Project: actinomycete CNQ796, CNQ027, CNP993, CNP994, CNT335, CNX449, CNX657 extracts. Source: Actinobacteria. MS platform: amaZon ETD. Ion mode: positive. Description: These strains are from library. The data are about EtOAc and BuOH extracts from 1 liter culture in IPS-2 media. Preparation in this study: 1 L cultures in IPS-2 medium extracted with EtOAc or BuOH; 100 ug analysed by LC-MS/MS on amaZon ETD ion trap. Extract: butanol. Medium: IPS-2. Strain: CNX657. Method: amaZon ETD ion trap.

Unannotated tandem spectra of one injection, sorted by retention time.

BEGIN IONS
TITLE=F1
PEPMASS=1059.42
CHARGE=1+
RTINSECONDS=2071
391.38 437
463.31 877
464.30 280
481.31 281
594.41 410
707.52 982
742.61 341
814.60 999
815.58 411
945.71 331
END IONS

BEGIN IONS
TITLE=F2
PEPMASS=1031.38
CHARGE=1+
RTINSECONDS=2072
449.30 361
463.32 485
580.38 262
594.41 231
679.50 498
693.49 505
728.59 335
800.59 999
801.56 322
931.72 343
END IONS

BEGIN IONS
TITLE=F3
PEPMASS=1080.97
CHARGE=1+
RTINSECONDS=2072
698.61 231
711.52 347
729.51 183
738.56 425
739.56 152
1044.83 426
1045.80 212
1062.81 999
1063.76 621
1064.74 213
END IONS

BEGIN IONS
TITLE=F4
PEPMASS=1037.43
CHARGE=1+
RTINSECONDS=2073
441.32 153
554.35 72
596.42 95
667.55 120
685.53 999
686.50 367
905.72 123
923.71 115
1018.82 346
1019.75 172
END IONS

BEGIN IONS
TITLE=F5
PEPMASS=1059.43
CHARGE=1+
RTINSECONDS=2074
391.31 458
463.29 839
481.29 214
594.34 421
707.48 965
708.48 300
742.61 340
814.62 999
815.57 373
945.74 362
END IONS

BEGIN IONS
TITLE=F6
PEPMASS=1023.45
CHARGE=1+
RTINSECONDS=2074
441.34 199
554.38 131
653.47 125
671.51 999
672.49 429
685.50 538
686.46 201
891.73 115
1004.79 639
1005.78 348
END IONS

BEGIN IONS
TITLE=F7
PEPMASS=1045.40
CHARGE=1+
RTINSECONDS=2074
391.33 503
463.31 999
594.41 551
693.49 910
707.51 381
800.64 583
814.60 677
815.57 346
945.67 277
972.85 311
END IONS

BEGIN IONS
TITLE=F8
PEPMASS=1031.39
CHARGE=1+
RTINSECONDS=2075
391.36 329
449.30 356
463.30 401
594.41 266
679.49 434
693.49 373
728.55 350
800.56 999
801.56 368
931.68 342
END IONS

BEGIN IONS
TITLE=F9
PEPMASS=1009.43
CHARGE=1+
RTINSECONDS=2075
441.33 192
639.51 215
653.50 173
657.48 889
658.50 283
671.50 999
672.51 263
909.69 151
990.79 650
991.76 345
END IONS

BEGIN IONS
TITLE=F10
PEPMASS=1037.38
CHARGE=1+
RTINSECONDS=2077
441.32 129
554.40 80
667.53 157
685.53 999
686.46 340
808.68 69
905.70 96
923.69 121
1018.81 314
1019.81 175
END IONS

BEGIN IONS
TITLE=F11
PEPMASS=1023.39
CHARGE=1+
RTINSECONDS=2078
441.33 206
653.53 149
654.50 93
671.52 999
672.54 246
685.50 527
686.45 136
891.72 106
1004.81 579
1005.80 210
END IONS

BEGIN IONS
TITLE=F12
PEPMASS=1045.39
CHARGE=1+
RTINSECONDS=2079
391.32 449
463.31 999
464.29 325
594.38 639
693.50 947
707.56 365
800.58 504
814.62 898
945.71 367
972.86 340
END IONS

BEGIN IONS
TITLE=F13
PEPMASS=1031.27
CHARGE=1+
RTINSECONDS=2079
391.29 293
449.30 419
463.30 538
679.48 558
693.45 423
728.64 381
800.60 999
801.55 311
931.70 468
932.69 315
END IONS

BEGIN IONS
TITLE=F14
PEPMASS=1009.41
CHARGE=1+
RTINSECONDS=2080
427.32 136
441.33 137
639.44 143
653.51 157
657.48 999
658.43 286
671.50 787
672.51 239
990.78 665
991.77 315
END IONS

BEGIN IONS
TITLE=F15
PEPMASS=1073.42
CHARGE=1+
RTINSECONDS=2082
391.36 467
463.31 783
481.30 268
594.36 477
707.50 964
756.67 507
828.64 999
829.65 412
959.77 612
1056.77 351
END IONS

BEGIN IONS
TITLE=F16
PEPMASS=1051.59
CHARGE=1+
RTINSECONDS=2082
684.48 124
685.52 999
695.52 119
699.42 200
724.45 122
806.67 119
901.69 125
1016.72 218
1032.88 283
1034.79 303
END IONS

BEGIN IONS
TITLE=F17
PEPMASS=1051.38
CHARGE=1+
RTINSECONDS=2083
667.53 191
685.48 999
699.44 188
817.69 131
822.70 151
919.76 188
937.77 139
1016.65 137
1032.84 486
1034.77 246
END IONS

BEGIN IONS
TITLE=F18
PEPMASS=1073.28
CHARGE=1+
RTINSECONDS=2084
391.32 388
463.30 657
481.33 222
594.40 370
707.52 725
756.64 386
828.60 999
829.57 334
959.73 354
1000.86 254
END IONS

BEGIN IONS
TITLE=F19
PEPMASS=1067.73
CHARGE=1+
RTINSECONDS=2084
697.46 191
698.51 206
715.50 149
724.56 130
738.58 216
1030.75 373
1031.77 194
1048.78 999
1049.72 575
1050.78 196
END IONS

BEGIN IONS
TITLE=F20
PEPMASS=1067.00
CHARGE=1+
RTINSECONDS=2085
697.45 136
698.54 152
724.53 147
738.56 242
739.55 134
1030.76 320
1031.78 256
1048.78 999
1049.73 632
1050.75 165
END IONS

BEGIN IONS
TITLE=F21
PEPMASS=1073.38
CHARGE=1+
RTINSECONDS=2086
391.31 298
463.28 561
594.40 299
707.49 953
756.60 463
828.60 999
829.61 309
959.75 422
960.72 310
1000.86 303
END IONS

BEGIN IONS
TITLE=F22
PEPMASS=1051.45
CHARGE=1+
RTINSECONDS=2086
441.29 151
554.38 167
685.50 999
699.51 288
724.55 165
891.79 138
919.77 171
937.78 241
1032.84 479
1034.88 137
END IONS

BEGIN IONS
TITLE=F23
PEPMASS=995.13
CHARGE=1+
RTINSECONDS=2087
427.27 163
568.33 109
639.51 300
643.43 450
649.52 99
657.45 999
658.49 225
671.44 363
976.73 444
977.83 181
END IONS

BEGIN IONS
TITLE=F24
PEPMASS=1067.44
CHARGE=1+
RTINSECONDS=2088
697.49 279
698.56 202
715.44 147
724.55 145
738.64 279
1030.80 372
1031.73 227
1048.79 999
1049.71 606
1050.70 175
END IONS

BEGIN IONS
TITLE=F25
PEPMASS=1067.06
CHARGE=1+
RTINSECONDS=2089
697.48 159
698.52 181
724.59 135
738.59 231
739.56 148
1030.78 358
1031.78 152
1048.78 999
1049.72 570
1050.74 146
END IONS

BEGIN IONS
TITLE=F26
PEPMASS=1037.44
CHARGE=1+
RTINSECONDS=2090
441.33 140
667.51 164
668.51 81
685.50 999
686.45 342
695.60 81
905.68 104
923.72 102
1018.81 426
1019.79 238
END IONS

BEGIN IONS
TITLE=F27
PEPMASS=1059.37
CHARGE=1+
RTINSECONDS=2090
391.32 448
463.31 851
594.35 457
707.53 981
708.52 246
742.61 370
814.61 999
815.61 319
945.72 404
986.84 245
END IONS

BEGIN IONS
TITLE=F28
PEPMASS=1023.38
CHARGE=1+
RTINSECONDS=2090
441.34 162
554.42 108
653.51 165
671.50 999
672.47 340
685.52 444
686.47 145
923.74 104
1004.83 541
1005.83 315
END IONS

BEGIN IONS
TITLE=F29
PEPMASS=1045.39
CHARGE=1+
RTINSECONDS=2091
391.35 700
463.31 999
481.33 390
594.36 812
693.50 992
707.49 378
800.64 377
814.62 911
931.72 372
945.67 420
END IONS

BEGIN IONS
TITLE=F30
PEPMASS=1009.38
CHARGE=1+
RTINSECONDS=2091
427.31 175
441.31 145
639.43 229
657.51 999
658.54 231
671.48 979
672.42 212
909.70 196
990.73 833
991.72 316
END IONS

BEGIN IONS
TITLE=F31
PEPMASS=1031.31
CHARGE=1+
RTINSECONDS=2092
377.36 249
449.32 472
463.29 455
580.42 263
679.43 571
693.46 348
728.61 393
800.58 999
801.55 305
931.70 411
END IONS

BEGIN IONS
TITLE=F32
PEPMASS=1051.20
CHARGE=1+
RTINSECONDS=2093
441.33 190
554.42 113
667.53 152
685.50 999
699.55 153
709.62 115
891.72 145
937.79 147
1032.87 486
1034.71 183
END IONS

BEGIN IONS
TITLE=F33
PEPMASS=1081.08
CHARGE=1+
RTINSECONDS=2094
698.60 224
711.51 287
729.50 116
738.56 403
739.57 158
1044.81 360
1045.81 210
1062.81 999
1063.78 511
1064.81 209
END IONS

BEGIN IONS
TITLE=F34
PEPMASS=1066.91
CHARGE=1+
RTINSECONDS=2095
697.48 208
698.57 262
699.58 104
724.60 170
738.58 258
1030.77 341
1031.77 216
1048.79 999
1049.73 576
1050.73 148
END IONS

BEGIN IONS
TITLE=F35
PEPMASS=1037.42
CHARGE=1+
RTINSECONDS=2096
441.32 172
554.42 89
667.50 139
685.51 999
686.50 272
905.79 131
923.69 113
924.75 70
1018.83 333
1019.82 208
END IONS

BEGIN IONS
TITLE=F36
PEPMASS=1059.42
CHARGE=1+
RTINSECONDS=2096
391.32 360
463.33 735
481.31 173
594.40 385
707.50 870
708.51 231
742.62 361
814.59 999
815.61 260
945.73 388
END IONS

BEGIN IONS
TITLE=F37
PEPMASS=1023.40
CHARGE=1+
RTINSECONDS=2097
441.29 135
653.46 168
671.53 999
672.52 283
685.50 254
686.45 90
891.67 86
923.72 95
1004.80 373
1005.76 237
END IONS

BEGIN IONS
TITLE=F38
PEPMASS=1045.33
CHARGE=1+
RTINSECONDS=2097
391.33 513
463.33 842
481.30 310
594.38 474
693.53 999
742.60 324
800.60 394
814.62 856
815.65 319
945.69 286
END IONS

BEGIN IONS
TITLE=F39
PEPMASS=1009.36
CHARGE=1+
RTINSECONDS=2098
441.33 139
653.47 142
657.48 999
658.50 318
671.49 706
672.47 191
681.53 184
685.53 165
990.76 738
991.77 294
END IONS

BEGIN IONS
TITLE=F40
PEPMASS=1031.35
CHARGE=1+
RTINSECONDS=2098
377.32 256
449.30 480
463.31 426
580.37 309
679.44 492
693.47 325
728.58 323
800.61 999
931.72 363
958.78 281
END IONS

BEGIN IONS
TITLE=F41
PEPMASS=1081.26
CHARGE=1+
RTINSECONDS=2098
698.60 189
711.52 303
729.51 145
738.58 321
739.59 148
1044.80 430
1045.80 236
1062.82 999
1063.78 561
1064.81 179
END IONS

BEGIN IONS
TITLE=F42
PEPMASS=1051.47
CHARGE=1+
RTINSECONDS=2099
441.36 178
554.40 152
667.49 120
685.51 999
699.52 157
919.72 120
937.74 143
1032.83 432
1033.81 126
1034.73 196
END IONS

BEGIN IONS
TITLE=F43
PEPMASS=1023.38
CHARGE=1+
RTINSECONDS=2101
441.35 158
653.47 187
671.48 999
672.47 291
685.49 323
686.53 114
891.70 87
1004.78 521
1005.78 301
1006.73 93
END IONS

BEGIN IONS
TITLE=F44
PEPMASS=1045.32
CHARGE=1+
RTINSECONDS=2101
391.33 557
463.30 999
481.31 334
594.39 517
693.47 712
742.60 355
800.54 331
814.64 878
945.71 298
972.81 283
END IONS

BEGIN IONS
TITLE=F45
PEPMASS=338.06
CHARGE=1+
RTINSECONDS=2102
212.34 64
254.40 75
268.39 67
301.37 169
303.42 999
304.40 255
319.35 320
320.36 90
321.38 938
322.33 176
END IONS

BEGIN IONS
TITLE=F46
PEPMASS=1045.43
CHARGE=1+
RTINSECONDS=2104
391.31 510
463.34 903
594.40 502
693.46 941
707.48 330
800.57 460
814.63 999
815.58 368
945.73 328
972.78 294
END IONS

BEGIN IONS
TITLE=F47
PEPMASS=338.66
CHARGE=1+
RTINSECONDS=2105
149.48 50
191.38 33
233.39 32
268.42 42
282.40 35
303.40 714
304.40 186
320.36 79
321.35 999
322.32 179
END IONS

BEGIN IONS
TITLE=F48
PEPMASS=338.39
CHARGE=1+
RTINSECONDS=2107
149.46 66
233.38 62
247.37 54
254.37 61
303.38 967
304.34 181
319.39 87
320.42 76
321.36 999
322.38 190
END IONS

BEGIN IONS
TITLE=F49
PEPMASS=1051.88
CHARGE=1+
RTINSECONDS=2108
441.33 129
667.52 114
685.48 999
686.50 233
699.51 135
919.75 86
937.74 118
1032.85 376
1033.84 152
1034.75 185
END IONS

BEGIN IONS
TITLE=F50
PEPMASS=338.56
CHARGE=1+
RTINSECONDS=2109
149.48 49
163.45 50
233.34 42
254.39 46
268.38 70
303.41 864
304.38 177
320.37 50
321.35 999
322.37 185
END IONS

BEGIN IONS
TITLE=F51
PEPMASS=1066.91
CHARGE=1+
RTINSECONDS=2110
685.54 158
697.45 204
698.54 180
699.51 106
724.52 130
738.57 215
1030.79 338
1031.76 222
1048.79 999
1049.73 550
END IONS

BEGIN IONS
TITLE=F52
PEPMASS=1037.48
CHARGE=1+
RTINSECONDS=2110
441.30 114
554.44 117
596.46 90
667.51 138
685.52 999
686.51 294
905.74 80
923.67 116
1018.79 398
1019.82 194
END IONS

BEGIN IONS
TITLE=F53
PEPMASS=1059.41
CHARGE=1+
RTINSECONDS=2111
391.34 497
463.31 874
481.32 297
594.40 503
707.50 872
708.48 264
742.65 330
814.59 999
815.59 339
945.70 462
END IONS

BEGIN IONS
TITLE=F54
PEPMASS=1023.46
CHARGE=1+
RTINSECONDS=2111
441.32 138
653.43 153
671.50 999
672.49 293
685.49 403
686.48 109
695.58 102
923.73 99
1004.79 456
1005.76 327
END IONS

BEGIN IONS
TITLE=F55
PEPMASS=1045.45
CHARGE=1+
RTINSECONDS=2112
391.32 514
463.29 855
594.38 553
693.47 912
707.55 415
800.58 463
814.63 999
815.58 364
945.70 433
972.78 332
END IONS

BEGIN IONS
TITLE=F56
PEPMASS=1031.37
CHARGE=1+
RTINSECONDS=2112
449.31 540
463.28 447
679.50 554
693.47 459
728.57 410
786.55 302
800.56 999
801.55 401
931.75 435
958.78 326
END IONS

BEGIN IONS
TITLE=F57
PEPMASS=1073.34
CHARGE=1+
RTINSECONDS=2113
391.34 302
463.29 796
481.32 283
594.39 407
707.52 743
756.63 377
828.60 999
829.59 379
959.70 415
1000.83 309
END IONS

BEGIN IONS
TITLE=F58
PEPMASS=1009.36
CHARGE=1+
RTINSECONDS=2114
427.27 234
639.45 203
657.46 999
658.44 320
671.50 737
672.46 210
685.51 284
909.69 134
990.77 569
991.76 254
END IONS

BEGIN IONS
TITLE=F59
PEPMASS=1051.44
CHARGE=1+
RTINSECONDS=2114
441.30 140
554.43 94
667.50 150
685.54 999
686.47 224
699.49 141
919.72 121
1032.84 444
1033.83 131
1034.79 130
END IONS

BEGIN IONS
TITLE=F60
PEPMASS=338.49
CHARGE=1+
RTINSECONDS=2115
163.49 58
233.40 47
240.36 48
247.37 46
268.38 46
282.39 50
303.41 820
304.33 166
321.37 999
322.33 229
END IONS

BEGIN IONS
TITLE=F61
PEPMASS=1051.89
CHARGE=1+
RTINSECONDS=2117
441.32 125
554.38 101
667.50 177
685.51 999
686.53 301
919.79 99
937.80 108
1032.83 480
1033.88 218
1034.80 155
END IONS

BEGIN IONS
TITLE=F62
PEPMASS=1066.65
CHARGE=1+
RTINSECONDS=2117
685.53 245
697.52 157
698.53 221
724.57 181
738.57 271
739.60 113
1030.83 343
1031.74 230
1048.80 999
1049.74 530
END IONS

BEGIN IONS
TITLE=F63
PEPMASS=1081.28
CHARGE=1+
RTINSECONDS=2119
698.56 179
711.51 269
729.53 126
738.60 431
739.60 152
1044.84 347
1045.80 198
1062.79 999
1063.74 555
1064.72 207
END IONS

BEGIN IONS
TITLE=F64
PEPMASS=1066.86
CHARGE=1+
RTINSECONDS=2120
685.54 246
697.48 233
698.58 161
738.60 306
739.55 142
1030.79 421
1031.78 248
1048.79 999
1049.74 543
1050.74 184
END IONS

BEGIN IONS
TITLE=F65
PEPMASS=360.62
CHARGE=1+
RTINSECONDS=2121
341.36 999
342.34 131
342.54 37
343.17 103
343.55 24
352.76 43
END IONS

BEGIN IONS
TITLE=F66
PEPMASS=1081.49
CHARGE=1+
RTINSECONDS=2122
698.62 189
711.53 251
729.49 142
738.64 389
739.62 160
1044.83 383
1045.81 242
1062.82 999
1063.76 579
1064.75 205
END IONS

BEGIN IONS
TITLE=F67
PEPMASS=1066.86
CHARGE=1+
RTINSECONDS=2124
685.56 268
697.49 262
698.54 217
724.57 188
738.58 294
1030.80 445
1031.81 204
1048.79 999
1049.70 662
1050.71 135
END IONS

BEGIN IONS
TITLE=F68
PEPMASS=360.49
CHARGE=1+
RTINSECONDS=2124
238.26 31
243.26 40
266.51 34
288.00 40
319.76 109
338.26 38
341.33 999
342.42 380
343.31 61
350.38 46
END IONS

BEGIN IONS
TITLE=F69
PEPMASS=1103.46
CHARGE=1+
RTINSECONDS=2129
751.47 244
760.55 101
761.54 72
862.54 119
955.71 124
956.78 69
1084.81 999
1085.11 78
1085.73 647
1086.72 225
END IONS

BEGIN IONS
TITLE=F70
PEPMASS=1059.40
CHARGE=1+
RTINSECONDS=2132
391.36 602
463.32 944
481.31 358
594.35 542
707.54 983
708.51 272
742.62 432
814.63 999
815.61 390
945.73 525
END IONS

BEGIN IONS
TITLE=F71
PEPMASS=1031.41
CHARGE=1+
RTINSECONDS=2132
391.34 362
449.35 409
463.32 623
594.38 353
679.45 424
693.49 573
728.56 369
800.59 999
931.71 364
958.78 348
END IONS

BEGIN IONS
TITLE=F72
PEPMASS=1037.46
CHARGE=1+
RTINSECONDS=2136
554.36 108
671.53 103
685.52 999
686.50 285
695.53 89
877.73 80
905.70 97
924.76 81
1018.81 326
1019.80 129
END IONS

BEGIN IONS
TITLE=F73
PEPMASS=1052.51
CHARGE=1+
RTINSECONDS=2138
684.48 154
685.49 599
686.51 214
697.49 177
724.52 272
1016.74 323
1017.70 186
1032.84 236
1034.79 999
1035.76 463
END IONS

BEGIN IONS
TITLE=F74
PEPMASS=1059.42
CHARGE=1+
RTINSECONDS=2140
391.32 406
463.28 662
481.31 243
594.40 450
707.54 924
708.53 279
742.61 252
814.61 999
815.59 308
945.72 420
END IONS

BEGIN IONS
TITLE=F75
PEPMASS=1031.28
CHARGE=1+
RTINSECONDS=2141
449.29 368
463.28 574
580.38 348
679.47 388
693.48 544
728.56 390
786.59 353
800.58 999
801.54 388
931.66 422
END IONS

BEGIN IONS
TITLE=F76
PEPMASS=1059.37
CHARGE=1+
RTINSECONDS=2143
391.31 527
463.33 999
481.32 338
594.39 535
707.49 893
708.54 323
742.60 330
814.60 951
815.59 375
945.73 361
END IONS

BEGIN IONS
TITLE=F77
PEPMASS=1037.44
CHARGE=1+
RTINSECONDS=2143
441.30 161
554.42 111
667.53 259
671.51 132
685.51 999
686.49 322
905.74 107
1018.81 419
1019.84 214
1020.70 114
END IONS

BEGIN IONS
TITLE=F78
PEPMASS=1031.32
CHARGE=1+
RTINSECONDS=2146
391.35 308
449.29 479
463.33 624
679.48 506
693.49 708
786.54 304
800.57 999
801.58 330
931.73 457
958.79 354
END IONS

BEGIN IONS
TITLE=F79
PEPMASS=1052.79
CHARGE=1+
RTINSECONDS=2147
683.49 125
684.56 158
685.51 212
697.39 150
724.54 283
1016.76 375
1017.78 150
1032.87 117
1034.75 999
1035.73 458
END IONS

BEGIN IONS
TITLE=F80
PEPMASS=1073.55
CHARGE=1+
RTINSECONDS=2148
391.34 457
463.31 919
594.42 392
707.52 866
708.55 297
756.65 442
828.65 999
829.60 441
959.77 500
1056.78 345
END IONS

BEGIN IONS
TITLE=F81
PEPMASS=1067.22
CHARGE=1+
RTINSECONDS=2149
697.49 185
698.53 172
711.53 146
724.56 174
738.60 226
1030.78 390
1031.76 244
1048.78 999
1049.72 579
1050.78 153
END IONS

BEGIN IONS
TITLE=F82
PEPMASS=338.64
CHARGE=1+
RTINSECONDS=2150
149.46 57
163.49 50
177.41 46
233.34 46
240.42 46
254.46 48
303.42 907
304.43 183
321.37 999
322.33 205
END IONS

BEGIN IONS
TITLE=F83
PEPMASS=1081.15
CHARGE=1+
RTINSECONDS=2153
698.55 220
711.51 275
712.48 129
738.58 303
739.63 146
1044.77 297
1045.78 250
1062.84 999
1063.81 617
1064.81 153
END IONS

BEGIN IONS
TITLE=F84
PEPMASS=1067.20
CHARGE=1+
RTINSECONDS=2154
697.45 192
698.53 174
711.50 163
724.54 227
738.59 183
1030.75 307
1031.75 200
1048.78 999
1049.76 479
1050.71 158
END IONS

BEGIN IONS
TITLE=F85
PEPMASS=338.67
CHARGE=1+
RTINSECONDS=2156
135.55 53
149.45 52
163.48 44
191.45 43
205.43 48
254.43 48
303.41 981
304.39 255
321.37 999
322.36 188
END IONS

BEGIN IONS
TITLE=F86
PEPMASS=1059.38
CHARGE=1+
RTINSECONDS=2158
391.36 510
463.34 910
481.32 319
594.42 575
707.53 961
708.51 311
742.60 386
814.62 999
815.60 404
945.72 447
END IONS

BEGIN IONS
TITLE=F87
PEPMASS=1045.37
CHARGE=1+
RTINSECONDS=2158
391.30 415
463.32 999
464.31 302
594.42 624
693.49 763
707.52 423
800.58 575
814.61 745
931.71 273
945.71 298
END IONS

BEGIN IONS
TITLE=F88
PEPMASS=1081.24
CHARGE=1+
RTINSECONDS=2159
698.56 187
711.54 255
712.56 128
738.63 340
739.58 117
1044.85 411
1045.82 223
1062.83 999
1063.76 544
1064.75 175
END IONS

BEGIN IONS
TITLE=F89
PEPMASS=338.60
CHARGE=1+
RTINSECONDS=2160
149.42 54
163.42 48
177.43 36
219.38 45
233.43 57
254.43 38
303.37 843
304.34 165
321.39 999
322.42 243
END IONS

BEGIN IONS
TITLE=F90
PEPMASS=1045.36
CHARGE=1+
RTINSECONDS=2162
391.29 512
463.31 999
594.39 732
693.41 764
707.54 634
728.60 367
800.57 700
814.61 741
815.59 363
931.72 337
END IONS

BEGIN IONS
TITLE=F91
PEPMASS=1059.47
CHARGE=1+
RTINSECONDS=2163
391.32 374
463.29 719
481.32 286
594.41 515
707.53 759
742.62 371
814.58 999
815.61 378
945.74 379
986.80 256
END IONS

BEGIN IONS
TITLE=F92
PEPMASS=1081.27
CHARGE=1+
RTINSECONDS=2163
698.59 189
711.49 278
729.49 177
738.59 392
739.54 168
1044.81 421
1045.82 238
1062.79 999
1063.78 636
1064.79 230
END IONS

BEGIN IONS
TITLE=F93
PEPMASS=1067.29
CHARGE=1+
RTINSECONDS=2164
697.45 149
698.58 132
711.50 117
724.56 185
738.57 209
1030.78 377
1031.77 222
1048.79 999
1049.73 545
1050.77 176
END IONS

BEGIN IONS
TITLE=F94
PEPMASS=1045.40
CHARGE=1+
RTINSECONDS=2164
391.33 440
463.31 999
594.41 538
693.51 646
707.52 445
800.60 559
814.59 646
931.67 247
945.70 298
972.83 343
END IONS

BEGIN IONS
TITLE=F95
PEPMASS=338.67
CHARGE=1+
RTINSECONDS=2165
149.49 50
163.47 60
191.39 53
233.42 61
240.45 41
254.39 44
303.37 868
304.34 204
321.36 999
322.33 194
END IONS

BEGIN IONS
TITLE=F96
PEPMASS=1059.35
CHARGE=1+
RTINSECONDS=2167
391.38 519
463.32 807
594.43 533
707.54 954
708.52 332
742.58 419
814.63 999
815.57 319
945.74 415
986.84 306
END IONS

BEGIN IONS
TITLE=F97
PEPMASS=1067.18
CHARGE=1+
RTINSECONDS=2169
697.47 209
698.52 169
724.58 176
738.56 220
739.57 114
1030.82 396
1031.78 224
1048.81 999
1049.77 598
1050.75 196
END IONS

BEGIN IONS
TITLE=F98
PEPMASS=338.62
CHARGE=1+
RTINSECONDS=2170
149.45 47
163.53 44
219.38 62
233.39 49
240.41 44
268.37 50
303.38 880
304.41 246
321.39 999
322.39 196
END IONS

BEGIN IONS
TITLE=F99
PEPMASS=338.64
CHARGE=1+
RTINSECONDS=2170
135.52 54
163.49 48
191.41 42
254.40 65
268.36 45
282.37 71
303.42 999
304.38 183
321.39 996
322.37 240
END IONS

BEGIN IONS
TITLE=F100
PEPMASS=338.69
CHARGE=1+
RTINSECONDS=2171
163.47 51
219.37 38
240.39 49
247.38 39
268.38 48
282.43 38
303.37 812
304.38 169
321.37 999
322.34 153
END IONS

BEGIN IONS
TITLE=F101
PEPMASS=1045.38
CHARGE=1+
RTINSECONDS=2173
391.33 484
463.32 999
594.37 554
693.48 679
707.51 565
728.63 274
742.60 247
800.58 629
814.57 578
931.69 267
END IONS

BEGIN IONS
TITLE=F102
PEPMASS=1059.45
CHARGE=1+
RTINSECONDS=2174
391.39 528
463.33 841
594.44 462
707.53 922
708.50 268
742.62 390
814.62 999
815.62 344
945.73 427
986.84 267
END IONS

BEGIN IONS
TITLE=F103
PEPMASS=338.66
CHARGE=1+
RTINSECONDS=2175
149.47 38
163.41 41
177.44 36
240.40 47
254.44 44
282.36 63
303.37 823
304.37 175
321.40 999
322.39 154
END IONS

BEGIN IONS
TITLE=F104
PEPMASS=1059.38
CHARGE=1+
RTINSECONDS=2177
391.32 395
463.32 858
481.30 303
594.39 453
707.54 999
708.54 222
742.60 357
814.61 986
815.57 352
945.74 310
END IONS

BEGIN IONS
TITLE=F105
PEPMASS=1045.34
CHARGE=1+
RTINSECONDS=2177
391.36 788
463.31 999
594.41 896
693.46 805
707.51 688
800.57 953
814.63 734
931.71 399
945.72 491
972.83 422
END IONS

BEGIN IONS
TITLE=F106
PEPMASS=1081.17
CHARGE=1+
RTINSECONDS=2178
698.54 242
711.50 252
729.49 195
738.57 410
739.55 165
1044.80 431
1045.80 229
1062.80 999
1063.75 659
1064.76 194
END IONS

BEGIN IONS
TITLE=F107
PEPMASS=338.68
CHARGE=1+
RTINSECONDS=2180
135.51 42
149.47 53
233.41 78
240.43 59
254.36 48
268.44 45
303.38 999
304.38 211
321.38 925
322.38 196
END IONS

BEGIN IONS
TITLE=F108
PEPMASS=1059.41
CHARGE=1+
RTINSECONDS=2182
391.34 386
463.30 766
594.41 444
707.49 783
708.53 210
742.62 290
814.60 999
815.57 288
945.70 376
986.82 264
END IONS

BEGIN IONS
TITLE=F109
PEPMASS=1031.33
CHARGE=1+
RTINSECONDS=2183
449.28 317
463.30 797
594.40 356
679.47 375
693.44 793
728.59 389
786.59 361
800.59 999
801.58 320
931.70 463
END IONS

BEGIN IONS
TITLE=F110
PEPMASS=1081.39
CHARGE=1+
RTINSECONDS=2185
698.58 214
711.48 260
729.51 153
738.59 399
739.56 155
1044.76 382
1045.80 252
1062.79 999
1063.76 613
1064.78 171
END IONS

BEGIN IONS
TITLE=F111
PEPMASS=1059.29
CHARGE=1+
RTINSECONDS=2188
391.33 489
463.30 795
481.32 267
594.41 520
707.50 972
708.47 264
742.59 285
814.64 999
815.63 362
945.74 366
END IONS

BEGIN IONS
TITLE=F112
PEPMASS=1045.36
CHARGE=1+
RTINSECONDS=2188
391.32 594
463.30 999
481.28 337
594.37 583
693.50 675
707.45 448
800.59 663
814.60 839
815.61 325
972.80 301
END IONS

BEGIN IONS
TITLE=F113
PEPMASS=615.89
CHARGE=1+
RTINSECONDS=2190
277.22 103
303.38 308
313.38 218
331.08 106
335.30 231
337.36 215
358.34 79
359.32 999
360.30 373
380.13 85
END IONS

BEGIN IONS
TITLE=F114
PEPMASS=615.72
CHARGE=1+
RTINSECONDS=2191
277.28 82
303.32 330
335.27 162
337.35 168
338.26 80
359.32 999
360.34 349
582.44 80
612.91 101
613.43 108
END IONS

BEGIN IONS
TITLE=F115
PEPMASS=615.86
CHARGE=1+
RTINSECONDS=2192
303.32 217
313.25 117
335.33 94
337.32 110
359.29 999
360.36 311
361.37 53
583.38 67
597.46 63
599.51 57
END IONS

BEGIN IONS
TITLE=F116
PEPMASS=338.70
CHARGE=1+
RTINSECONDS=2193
149.48 53
163.46 59
240.32 47
254.44 48
268.41 46
303.39 909
303.67 61
304.36 228
321.38 999
322.39 233
END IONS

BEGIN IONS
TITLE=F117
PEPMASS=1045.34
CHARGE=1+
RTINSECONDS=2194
391.37 496
463.31 999
594.42 538
693.51 637
707.56 571
800.58 783
801.60 377
814.64 588
931.70 358
972.82 331
END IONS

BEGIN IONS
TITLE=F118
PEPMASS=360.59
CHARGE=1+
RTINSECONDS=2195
171.38 275
241.13 512
249.16 999
293.12 263
300.12 80
301.26 333
325.01 127
337.00 68
341.50 719
342.51 160
END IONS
